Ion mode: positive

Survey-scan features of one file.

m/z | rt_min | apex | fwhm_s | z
680.213 | 7.89 | 3.6e1 | 7 | -
158.003 | 7.89 | 3.5e1 | 14 | -
156.970 | 7.89 | 2.1e1 | 10 | -
182.975 | 7.89 | 1.6e1 | 3 | -
186.954 | 7.90 | 4.1e1 | 4 | -
602.303 | 7.91 | 4.8e1 | 7 | -
302.244 | 7.91 | 3.9e1 | 6 | -
284.231 | 7.91 | 1.8e1 | 3 | -
100.512 | 7.91 | 1.8e1 | 10 | -
640.194 | 7.93 | 2.5e1 | 7 | -
273.206 | 7.93 | 1.7e1 | 7 | -
620.170 | 7.93 | 1.2e1 | 5 | -
299.222 | 7.94 | 3.8e1 | 6 | -
529.239 | 7.94 | 2.6e1 | 6 | -
548.255 | 7.94 | 2.2e1 | 7 | -
312.103 | 7.94 | 1.4e1 | 6 | -
547.245 | 7.95 | 3.6e1 | 6 | -
139.989 | 7.95 | 1.4e1 | 4 | -
130.969 | 7.96 | 6.1e1 | 51 | -
576.166 | 7.96 | 1.1e1 | 3 | -
102.016 | 7.97 | 1.2e1 | 4 | -
112.955 | 8.02 | 1.2e1 | 4 | -
130.008 | 8.04 | 2.2e1 | 5 | -
143.959 | 8.04 | 1.5e1 | 5 | -
169.979 | 8.05 | 2.0e1 | 5 | -
114.976 | 8.06 | 1.1e1 | 4 | -
110.022 | 8.08 | 2.7e1 | 9 | -
100.511 | 8.08 | 1.5e1 | 3 | -
186.954 | 8.09 | 4.8e1 | 3 | -
159.972 | 8.09 | 1.8e1 | 4 | -
130.012 | 8.10 | 1.9e1 | 7 | -
141.961 | 8.11 | 4.5e1 | 28 | -
112.962 | 8.11 | 1.4e1 | 4 | -
158.003 | 8.12 | 4.5e1 | 22 | -
112.017 | 8.12 | 3.7e1 | 7 | -
139.993 | 8.13 | 1.4e1 | 7 | -
100.516 | 8.14 | 2.0e1 | 5 | -
115.964 | 8.15 | 1.5e1 | 5 | -
114.972 | 8.19 | 1.2e1 | 4 | -
112.958 | 8.21 | 1.3e1 | 9 | -
186.953 | 8.24 | 3.7e1 | 5 | -
100.512 | 8.24 | 1.8e1 | 17 | -
241.879 | 8.24 | 1.3e1 | 3 | -
100.016 | 8.25 | 1.2e1 | 3 | -
275.184 | 8.28 | 1.6e1 | 5 | -
228.188 | 8.29 | 6.1e1 | 13 | -
145.936 | 8.29 | 1.2e1 | 4 | -
128.954 | 8.30 | 5.6e1 | 42 | -
250.166 | 8.30 | 2.0e1 | 5 | -
143.043 | 8.31 | 1.2e1 | 14 | -
113.019 | 8.35 | 1.2e1 | 3 | -
112.966 | 8.36 | 1.6e1 | 7 | -
115.969 | 8.39 | 2.4e1 | 20 | -
128.953 | 8.41 | 5.0e1 | 9 | -
600.307 | 8.41 | 1.2e1 | 4 | -
353.209 | 8.45 | 1.9e1 | 4 | -
139.991 | 8.45 | 1.7e1 | 16 | -
497.270 | 8.45 | 1.4e1 | 5 | -
112.960 | 8.46 | 1.7e1 | 3 | -
141.964 | 8.50 | 4.2e1 | 8 | -
145.934 | 8.50 | 1.7e1 | 4 | -
1461.818 | 8.51 | 1.6e1 | 3 | -
128.955 | 8.52 | 5.5e1 | 15 | -
102.020 | 8.52 | 1.6e1 | 19 | -
110.021 | 8.53 | 2.8e1 | 25 | -
143.959 | 8.54 | 1.4e1 | 4 | -
111.524 | 8.55 | 1.6e1 | 12 | -
186.954 | 8.57 | 4.1e1 | 9 | -
115.968 | 8.57 | 1.5e1 | 8 | -
100.511 | 8.58 | 1.8e1 | 10 | -
111.987 | 8.59 | 2.3e1 | 7 | -
130.015 | 8.62 | 2.2e1 | 5 | -
159.967 | 8.64 | 1.4e1 | 10 | -
265.098 | 8.65 | 4.1e1 | 4 | -
139.994 | 8.66 | 1.6e1 | 8 | -
169.974 | 8.66 | 1.2e1 | 3 | -
114.974 | 8.66 | 1.2e1 | 8 | -
186.950 | 8.67 | 3.7e1 | 6 | -
130.968 | 8.68 | 6.5e1 | 82 | -
154.992 | 8.69 | 1.4e1 | 6 | -
128.955 | 8.70 | 5.1e1 | 13 | -
100.516 | 8.70 | 1.4e1 | 3 | -
113.967 | 8.71 | 6.8e1 | 87 | -
158.003 | 8.71 | 3.4e1 | 20 | -
115.969 | 8.71 | 2.0e1 | 9 | -
186.957 | 8.74 | 4.1e1 | 11 | -
139.991 | 8.74 | 1.9e1 | 5 | -
241.874 | 8.76 | 1.6e1 | 8 | -
154.989 | 8.77 | 1.5e1 | 5 | -
112.018 | 8.78 | 4.1e1 | 45 | -
111.520 | 8.78 | 1.7e1 | 9 | -
288.283 | 8.80 | 1.4e1 | 6 | -
171.990 | 8.81 | 1.9e1 | 4 | -
128.953 | 8.83 | 4.4e1 | 9 | -
184.980 | 8.85 | 1.2e1 | 3 | -
334.214 | 8.86 | 2.9e1 | 6 | -
115.966 | 8.86 | 1.9e1 | 6 | -
275.188 | 8.88 | 4.6e1 | 7 | -
186.952 | 8.88 | 4.5e1 | 6 | -
100.512 | 8.90 | 1.9e1 | 54 | -
